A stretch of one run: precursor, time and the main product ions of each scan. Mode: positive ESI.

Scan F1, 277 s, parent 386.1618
mass=120.0803, height=7
mass=264.1013, height=100
mass=283.0739, height=19
mass=319.0971, height=4

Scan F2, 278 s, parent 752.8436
mass=264.1013, height=100
mass=386.1620, height=14
mass=508.2222, height=13

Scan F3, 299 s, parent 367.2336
mass=131.0815, height=5
mass=199.1438, height=100
mass=322.0857, height=16
mass=367.2327, height=51

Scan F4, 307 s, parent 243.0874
mass=70.0646, height=5
mass=98.0597, height=6
mass=120.0806, height=12
mass=145.0760, height=9
mass=197.1283, height=62
mass=243.0877, height=100

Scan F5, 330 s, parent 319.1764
mass=149.1069, height=5
mass=164.1312, height=23
mass=179.1546, height=100
mass=301.1670, height=23
mass=319.1770, height=26

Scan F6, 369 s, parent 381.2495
mass=127.0859, height=4
mass=157.0963, height=8
mass=199.1432, height=100
mass=381.2485, height=36

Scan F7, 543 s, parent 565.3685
mass=106.0263, height=38
mass=221.1254, height=25
mass=294.1786, height=100

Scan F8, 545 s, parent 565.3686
mass=106.0261, height=37
mass=177.1122, height=19
mass=221.1259, height=29
mass=294.1785, height=100

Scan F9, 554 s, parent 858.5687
mass=283.1686, height=4
mass=312.1593, height=45
mass=313.1628, height=6
mass=330.1698, height=30
mass=348.1805, height=8
mass=384.2039, height=8
mass=397.2120, height=15
mass=399.2271, height=7
mass=411.2276, height=6
mass=468.2979, height=7
mass=512.3113, height=45
mass=555.3661, height=27
mass=585.3638, height=100

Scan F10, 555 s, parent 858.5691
mass=283.1689, height=5
mass=312.1591, height=46
mass=313.1622, height=6
mass=330.1700, height=30
mass=348.1807, height=8
mass=384.2044, height=9
mass=397.2125, height=14
mass=399.2277, height=6
mass=411.2277, height=5
mass=468.2973, height=7
mass=512.3113, height=44
mass=555.3661, height=27
mass=585.3640, height=100

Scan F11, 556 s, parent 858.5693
mass=283.1686, height=4
mass=312.1593, height=43
mass=313.1618, height=5
mass=330.1698, height=27
mass=331.1738, height=4
mass=348.1806, height=7
mass=384.2047, height=9
mass=397.2124, height=14
mass=399.2281, height=7
mass=411.2277, height=5
mass=468.2985, height=7
mass=512.3116, height=43
mass=555.3660, height=26
mass=585.3638, height=100

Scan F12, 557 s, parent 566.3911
mass=95.0338, height=5
mass=157.1456, height=5
mass=179.1277, height=25
mass=211.1176, height=11
mass=223.1413, height=22
mass=244.2143, height=17
mass=266.1959, height=10
mass=296.1940, height=100
mass=297.1967, height=8

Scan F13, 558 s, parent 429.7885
mass=73.0517, height=7
mass=86.0597, height=16
mass=114.0916, height=9
mass=157.1457, height=42
mass=211.0746, height=10
mass=227.2113, height=18
mass=230.0581, height=5
mass=244.2144, height=100
mass=282.1615, height=10
mass=300.1710, height=8
mass=312.1595, height=33
mass=330.1693, height=24
mass=348.1803, height=9

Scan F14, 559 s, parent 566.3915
mass=95.0340, height=5
mass=157.1461, height=7
mass=179.1277, height=29
mass=211.1175, height=12
mass=223.1414, height=25
mass=244.2142, height=19
mass=266.1961, height=11
mass=296.1939, height=100
mass=297.1971, height=8
mass=312.1588, height=4

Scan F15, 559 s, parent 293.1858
mass=95.0342, height=25
mass=122.0576, height=20
mass=150.0886, height=9
mass=179.1278, height=100
mass=200.0951, height=7
mass=211.1174, height=59
mass=223.1415, height=88
mass=240.1782, height=12
mass=249.1845, height=14
mass=250.1476, height=8
mass=266.1965, height=47

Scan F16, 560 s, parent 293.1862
mass=95.0341, height=28
mass=122.0574, height=19
mass=150.0882, height=9
mass=179.1276, height=100
mass=182.0847, height=7
mass=200.0955, height=6
mass=211.1177, height=45
mass=223.1413, height=88
mass=240.1790, height=16
mass=249.1851, height=12
mass=250.1472, height=8
mass=266.1961, height=42

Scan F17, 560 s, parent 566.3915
mass=157.1459, height=7
mass=179.1278, height=23
mass=211.1177, height=10
mass=223.1414, height=21
mass=244.2143, height=20
mass=266.1963, height=9
mass=296.1941, height=100
mass=297.1972, height=8
mass=312.1591, height=4

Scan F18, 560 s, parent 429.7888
mass=73.0517, height=9
mass=86.0597, height=15
mass=100.0758, height=6
mass=114.0910, height=8
mass=157.1459, height=46
mass=211.0753, height=7
mass=227.2119, height=20
mass=230.0566, height=5
mass=244.2142, height=100
mass=282.1600, height=13
mass=300.1717, height=8
mass=312.1594, height=32
mass=330.1702, height=25
mass=348.1803, height=11

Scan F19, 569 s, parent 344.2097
mass=196.5973, height=4
mass=207.6068, height=38
mass=216.6121, height=100
mass=313.2033, height=42
mass=330.1486, height=6

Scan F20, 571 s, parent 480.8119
mass=144.1374, height=4
mass=244.2147, height=42
mass=313.2036, height=100
mass=322.2079, height=9
mass=344.2089, height=41
mass=353.2157, height=4
mass=414.2067, height=31
mass=432.2161, height=24

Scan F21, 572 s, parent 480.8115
mass=86.0963, height=5
mass=244.2142, height=40
mass=313.2029, height=100
mass=322.2078, height=11
mass=344.2092, height=45
mass=414.2049, height=35
mass=432.2175, height=20

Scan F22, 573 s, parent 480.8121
mass=86.0962, height=5
mass=127.1118, height=7
mass=244.2142, height=41
mass=313.2036, height=100
mass=344.2094, height=52
mass=414.2060, height=33
mass=432.2164, height=20

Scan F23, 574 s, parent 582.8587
mass=395.2325, height=100
mass=404.2386, height=43
mass=582.8586, height=54

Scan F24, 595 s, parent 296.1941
mass=108.0418, height=25
mass=122.0572, height=16
mass=150.0886, height=8
mass=179.1276, height=100
mass=211.1175, height=56
mass=223.1414, height=92
mass=266.1963, height=44
mass=296.1936, height=52

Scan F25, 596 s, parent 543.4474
mass=224.2370, height=66
mass=244.2140, height=35
mass=270.2424, height=100

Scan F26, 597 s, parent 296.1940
mass=95.0340, height=24
mass=122.0570, height=17
mass=150.0887, height=7
mass=179.1275, height=100
mass=211.1173, height=56
mass=223.1410, height=88
mass=266.1956, height=44
mass=296.1941, height=52

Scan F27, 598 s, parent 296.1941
mass=95.0340, height=24
mass=122.0574, height=15
mass=150.0885, height=6
mass=179.1275, height=100
mass=211.1174, height=51
mass=223.1412, height=89
mass=266.1960, height=38
mass=296.1940, height=46

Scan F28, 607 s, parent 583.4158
mass=95.0341, height=23
mass=122.0574, height=8
mass=124.0730, height=5
mass=179.1279, height=54
mass=211.1176, height=26
mass=223.1415, height=70
mass=266.1969, height=7
mass=296.1939, height=90
mass=310.2095, height=100

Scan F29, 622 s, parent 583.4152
mass=95.0340, height=18
mass=122.0576, height=9
mass=150.0884, height=5
mass=179.1277, height=38
mass=193.1440, height=9
mass=211.1182, height=20
mass=223.1411, height=53
mass=237.1575, height=17
mass=296.1938, height=89
mass=310.2096, height=100

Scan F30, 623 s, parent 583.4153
mass=95.0341, height=24
mass=122.0572, height=10
mass=150.0894, height=5
mass=179.1279, height=33
mass=193.1438, height=10
mass=211.1178, height=18
mass=223.1415, height=52
mass=237.1574, height=17
mass=296.1943, height=99
mass=310.2096, height=100
mass=555.3640, height=5

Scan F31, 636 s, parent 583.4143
mass=95.0338, height=19
mass=122.0570, height=7
mass=179.1273, height=40
mass=193.1431, height=9
mass=223.1409, height=39
mass=237.1563, height=14
mass=296.1941, height=85
mass=310.2094, height=100
mass=555.3650, height=5

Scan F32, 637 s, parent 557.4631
mass=95.0852, height=4
mass=109.1012, height=4
mass=157.1456, height=14
mass=238.2523, height=56
mass=244.2140, height=36
mass=284.2573, height=100

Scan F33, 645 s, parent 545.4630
mass=157.1455, height=14
mass=226.2524, height=100
mass=227.2561, height=16
mass=244.2140, height=43
mass=272.2581, height=93

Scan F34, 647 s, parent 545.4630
mass=157.1457, height=13
mass=226.2522, height=100
mass=227.2559, height=14
mass=244.2141, height=34
mass=272.2576, height=76

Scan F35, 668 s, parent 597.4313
mass=95.0334, height=21
mass=122.0569, height=8
mass=179.1277, height=28
mass=207.1586, height=23
mass=223.1407, height=30
mass=251.1724, height=32
mass=266.1950, height=10
mass=296.1938, height=100
mass=324.2252, height=91

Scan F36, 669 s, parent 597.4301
mass=95.0335, height=33
mass=122.0565, height=11
mass=136.0723, height=4
mass=150.0880, height=8
mass=179.1273, height=35
mass=207.1586, height=33
mass=211.1176, height=16
mass=223.1410, height=42
mass=251.1722, height=47
mass=266.1959, height=12
mass=294.2285, height=10
mass=296.1935, height=100
mass=324.2245, height=97

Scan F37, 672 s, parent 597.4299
mass=95.0336, height=23
mass=122.0571, height=8
mass=150.0880, height=7
mass=179.1274, height=25
mass=207.1587, height=26
mass=211.1173, height=12
mass=223.1410, height=34
mass=239.1488, height=12
mass=251.1726, height=33
mass=266.1957, height=10
mass=296.1937, height=100
mass=324.2248, height=98

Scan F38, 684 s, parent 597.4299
mass=95.0334, height=22
mass=122.0572, height=9
mass=150.0878, height=6
mass=179.1271, height=25
mass=207.1587, height=23
mass=211.1176, height=10
mass=223.1408, height=29
mass=251.1720, height=33
mass=266.1952, height=9
mass=294.2265, height=9
mass=296.1934, height=100
mass=324.2247, height=98

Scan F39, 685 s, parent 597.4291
mass=95.0336, height=23
mass=122.0575, height=9
mass=150.0888, height=4
mass=179.1274, height=24
mass=207.1587, height=22
mass=211.1176, height=14
mass=223.1409, height=30
mass=239.1480, height=13
mass=251.1724, height=36
mass=266.1952, height=10
mass=294.2279, height=8
mass=296.1936, height=94
mass=324.2248, height=100

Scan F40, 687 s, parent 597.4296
mass=95.0337, height=21
mass=122.0567, height=10
mass=150.0885, height=5
mass=179.1274, height=26
mass=207.1582, height=27
mass=211.1172, height=15
mass=223.1410, height=36
mass=239.1483, height=13
mass=251.1722, height=36
mass=266.1952, height=10
mass=296.1937, height=100
mass=324.2245, height=94

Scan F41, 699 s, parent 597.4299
mass=95.0337, height=25
mass=122.0571, height=8
mass=150.0886, height=8
mass=179.1276, height=27
mass=207.1583, height=24
mass=211.1171, height=14
mass=223.1409, height=32
mass=239.1479, height=13
mass=251.1723, height=41
mass=266.1962, height=10
mass=294.2265, height=8
mass=296.1933, height=100
mass=324.2245, height=95

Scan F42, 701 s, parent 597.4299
mass=95.0333, height=15
mass=122.0567, height=9
mass=179.1273, height=18
mass=207.1587, height=19
mass=211.1171, height=11
mass=223.1407, height=23
mass=251.1720, height=30
mass=266.1950, height=8
mass=296.1930, height=95
mass=324.2243, height=100

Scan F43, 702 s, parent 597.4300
mass=95.0336, height=23
mass=122.0568, height=9
mass=150.0884, height=6
mass=179.1271, height=26
mass=207.1584, height=20
mass=211.1170, height=10
mass=223.1410, height=32
mass=239.1483, height=13
mass=251.1723, height=37
mass=266.1956, height=11
mass=296.1935, height=100
mass=324.2247, height=96

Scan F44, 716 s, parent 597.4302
mass=95.0334, height=24
mass=122.0569, height=8
mass=150.0883, height=5
mass=179.1269, height=24
mass=207.1583, height=24
mass=211.1171, height=12
mass=223.1407, height=32
mass=239.1488, height=14
mass=251.1722, height=38
mass=266.1953, height=10
mass=296.1931, height=100
mass=324.2243, height=99

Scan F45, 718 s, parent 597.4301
mass=95.0336, height=23
mass=122.0569, height=11
mass=150.0878, height=6
mass=179.1276, height=26
mass=207.1583, height=26
mass=223.1410, height=38
mass=251.1720, height=36
mass=266.1953, height=11
mass=296.1934, height=100
mass=324.2244, height=92

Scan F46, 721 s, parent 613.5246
mass=142.1221, height=5
mass=185.1768, height=11
mass=255.2422, height=8
mass=266.2830, height=86
mass=272.2452, height=38
mass=312.2885, height=100
mass=324.2253, height=4

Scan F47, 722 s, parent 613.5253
mass=185.1763, height=11
mass=255.2421, height=6
mass=266.2832, height=74
mass=272.2447, height=36
mass=310.2090, height=5
mass=312.2885, height=100

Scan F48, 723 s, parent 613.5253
mass=185.1760, height=12
mass=266.2831, height=85
mass=272.2447, height=37
mass=312.2885, height=100

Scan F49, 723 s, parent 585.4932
mass=157.1455, height=17
mass=244.2136, height=35
mass=266.2827, height=74
mass=312.2890, height=100

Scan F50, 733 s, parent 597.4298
mass=95.0332, height=20
mass=122.0572, height=8
mass=150.0880, height=4
mass=179.1274, height=24
mass=207.1581, height=20
mass=223.1409, height=31
mass=251.1721, height=28
mass=296.1932, height=99
mass=324.2243, height=100

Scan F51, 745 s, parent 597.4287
mass=95.0335, height=23
mass=122.0574, height=9
mass=150.0879, height=5
mass=179.1268, height=25
mass=207.1582, height=24
mass=223.1407, height=32
mass=251.1719, height=32
mass=266.1956, height=10
mass=294.2273, height=8
mass=296.1932, height=96
mass=324.2241, height=100

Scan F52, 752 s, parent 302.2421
mass=73.0516, height=26
mass=86.0593, height=61
mass=100.0747, height=30
mass=185.1767, height=100
mass=272.2448, height=87

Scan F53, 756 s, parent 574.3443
mass=95.0329, height=4
mass=149.0226, height=9
mass=179.1269, height=11
mass=223.1409, height=18
mass=266.1951, height=5
mass=296.1930, height=47
mass=301.1397, height=100

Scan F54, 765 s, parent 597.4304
mass=95.0334, height=21
mass=122.0568, height=8
mass=179.1274, height=24
mass=223.1407, height=27
mass=251.1717, height=32
mass=296.1932, height=100
mass=324.2245, height=91

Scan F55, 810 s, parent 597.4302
mass=95.0333, height=21
mass=122.0569, height=8
mass=150.0883, height=5
mass=179.1272, height=26
mass=223.1405, height=27
mass=251.1720, height=38
mass=266.1953, height=8
mass=296.1934, height=100
mass=324.2244, height=93

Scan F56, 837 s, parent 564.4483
mass=212.1987, height=5
mass=237.1151, height=5
mass=283.1937, height=12
mass=295.2231, height=30
mass=311.1877, height=15
mass=329.1984, height=11
mass=428.3315, height=100

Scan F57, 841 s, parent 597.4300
mass=95.0333, height=25
mass=122.0572, height=10
mass=150.0877, height=5
mass=179.1273, height=28
mass=223.1406, height=32
mass=251.1720, height=36
mass=266.1961, height=11
mass=296.1931, height=100
mass=324.2241, height=89

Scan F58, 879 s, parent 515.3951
mass=85.1014, height=6
mass=112.0275, height=29
mass=231.1419, height=46
mass=295.1933, height=18
mass=313.2032, height=12
mass=350.2565, height=100
mass=387.2411, height=20
mass=515.3939, height=43

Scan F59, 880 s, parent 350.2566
mass=81.0694, height=5
mass=112.0274, height=22
mass=131.0008, height=49
mass=231.1410, height=11
mass=295.1931, height=34
mass=313.2036, height=22
mass=350.2559, height=100

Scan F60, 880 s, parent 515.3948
mass=85.1001, height=6
mass=112.0273, height=26
mass=131.0005, height=14
mass=231.1418, height=42
mass=295.1932, height=17
mass=313.2039, height=13
mass=350.2562, height=100
mass=387.2404, height=18
mass=515.3937, height=33

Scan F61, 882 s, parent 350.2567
mass=81.0689, height=5
mass=112.0274, height=17
mass=131.0009, height=42
mass=231.1412, height=11
mass=295.1931, height=28
mass=313.2043, height=20
mass=350.2566, height=100

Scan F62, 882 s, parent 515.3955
mass=85.1004, height=5
mass=112.0271, height=27
mass=131.0007, height=12
mass=223.0484, height=21
mass=231.1422, height=37
mass=295.1936, height=18
mass=313.2040, height=11
mass=350.2563, height=100
mass=387.2409, height=17
mass=515.3939, height=33

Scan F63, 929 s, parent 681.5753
mass=115.0857, height=100
mass=237.2196, height=5
mass=352.2835, height=13
mass=681.5756, height=73

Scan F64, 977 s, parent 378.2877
mass=131.0012, height=48
mass=223.0493, height=14
mass=323.2263, height=31
mass=341.2380, height=23
mass=359.2477, height=11
mass=378.2887, height=100

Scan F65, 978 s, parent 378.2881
mass=71.0853, height=6
mass=112.0282, height=20
mass=131.0008, height=39
mass=223.0477, height=12
mass=323.2262, height=36
mass=378.2895, height=100

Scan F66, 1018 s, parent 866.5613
mass=212.2008, height=7
mass=234.1833, height=5
mass=283.1209, height=9
mass=308.1653, height=2
mass=326.1757, height=13
mass=338.1638, height=3
mass=356.1741, height=36
mass=425.2321, height=17
mass=443.2431, height=7
mass=479.2675, height=2
mass=520.3041, height=3
mass=538.3181, height=4
mass=593.3577, height=3
mass=611.3693, height=13
mass=680.4276, height=21
mass=793.5110, height=7
mass=866.5645, height=100

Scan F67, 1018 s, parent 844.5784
mass=212.2010, height=18
mass=316.1815, height=100
mass=334.1921, height=22
mass=385.2395, height=7
mass=403.2503, height=6
mass=571.3762, height=95

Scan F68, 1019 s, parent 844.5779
mass=212.2010, height=16
mass=316.1813, height=100
mass=334.1921, height=18
mass=385.2393, height=6
mass=403.2506, height=6
mass=571.3763, height=88

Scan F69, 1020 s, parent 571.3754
mass=127.1114, height=15
mass=186.1063, height=13
mass=212.2008, height=27
mass=216.1178, height=5
mass=222.1283, height=9
mass=254.1690, height=12
mass=272.1791, height=15
mass=296.1945, height=10
mass=316.1813, height=55
mass=334.1912, height=15
mass=385.2404, height=8
mass=571.3762, height=100

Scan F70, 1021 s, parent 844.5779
mass=212.2009, height=17
mass=316.1810, height=100
mass=334.1918, height=19
mass=385.2389, height=8
mass=403.2498, height=6
mass=571.3765, height=89

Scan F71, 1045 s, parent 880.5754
mass=212.2010, height=3
mass=283.1204, height=9
mass=356.1736, height=24
mass=370.1889, height=10
mass=439.2491, height=6
mass=694.4440, height=15
mass=880.5798, height=100

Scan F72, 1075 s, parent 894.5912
mass=212.2004, height=3
mass=240.2316, height=2
mass=283.1201, height=5
mass=326.1753, height=6
mass=338.1645, height=2
mass=356.1738, height=21
mass=384.2050, height=10
mass=425.2312, height=8
mass=453.2617, height=4
mass=548.3355, height=1
mass=611.3694, height=6
mass=639.3992, height=9
mass=680.4263, height=6
mass=708.4585, height=12
mass=821.5432, height=6
mass=894.5936, height=100

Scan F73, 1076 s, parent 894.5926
mass=212.2020, height=3
mass=234.1824, height=2
mass=283.1209, height=6
mass=311.1529, height=3
mass=326.1754, height=7
mass=354.2062, height=3
mass=356.1733, height=25
mass=384.2050, height=12
mass=425.2313, height=11
mass=443.2428, height=4
mass=453.2629, height=4
mass=611.3684, height=5
mass=621.3906, height=2
mass=639.4000, height=9
mass=680.4268, height=7
mass=708.4580, height=13
mass=821.5407, height=6
mass=894.5943, height=100

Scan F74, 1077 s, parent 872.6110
mass=212.2010, height=13
mass=240.2325, height=9
mass=316.1811, height=100
mass=334.1920, height=19
mass=344.2129, height=42
mass=362.2234, height=11
mass=385.2400, height=7
mass=403.2511, height=6
mass=571.3762, height=47
mass=599.4072, height=87

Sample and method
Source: Burkholderia cenocepacia
MS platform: impact II
Sample: dose: 30 uM; extract: ethyl acetate liquid-liquid; strain: K56-2; time: 48 h; medium: LB
Study: Burkholderia trimethoprim SCFM2vsLB
